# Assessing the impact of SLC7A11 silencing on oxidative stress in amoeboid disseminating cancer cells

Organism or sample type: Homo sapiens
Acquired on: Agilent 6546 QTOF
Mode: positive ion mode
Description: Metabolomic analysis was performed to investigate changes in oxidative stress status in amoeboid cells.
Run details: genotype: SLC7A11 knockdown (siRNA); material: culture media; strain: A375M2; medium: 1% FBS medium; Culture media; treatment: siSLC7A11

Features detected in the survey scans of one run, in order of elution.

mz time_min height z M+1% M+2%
1029.222 8.45 1.0e4 - - -
457.119 8.45 9.2e3 - - -
281.096 8.45 9.2e3 - - -
418.490 8.45 8.0e3 3 55 -
1067.167 8.45 7.4e3 - - -
418.569 8.45 7.3e3 3 52 -
876.248 8.45 6.4e3 - - -
418.589 8.45 6.1e3 3 93 -
456.076 8.46 1.7e4 - - -
587.161 8.46 1.3e4 - - -
632.037 8.46 1.3e4 - - -
139.031 8.46 1.2e4 - - -
281.076 8.46 7.9e3 - - -
418.429 8.46 7.7e3 2 56 -
737.124 8.46 7.3e3 - - -
462.091 8.46 7.1e3 - - -
229.153 8.48 3.3e4 1 19 -
232.163 8.48 1.3e4 - - -
188.090 8.48 1.2e4 - - -
144.101 8.48 1.1e4 - - -
629.022 8.48 1.1e4 - - -
275.157 8.48 1.1e4 - - -
100.111 8.48 1.0e4 - - -
156.100 8.48 5.9e3 - - -
628.021 8.50 4.2e4 3 86 -
877.274 8.50 3.6e4 1 43 19
297.139 8.50 3.0e4 1 14 -
635.348 8.50 1.7e4 3 101 -
397.205 8.50 1.4e4 - - -
169.132 8.50 1.1e4 - - -
142.085 8.50 1.0e4 - - -
859.263 8.50 9.8e3 - - -
155.080 8.50 7.8e3 - - -
941.528 8.50 7.3e3 2 128 -
136.060 8.50 6.5e3 - - -
582.330 8.50 6.4e3 - - -
547.170 8.50 6.3e3 - - -
215.137 8.50 6.3e3 - - -
883.278 8.51 4.4e4 1 46 15
656.054 8.51 2.7e4 1 28 15
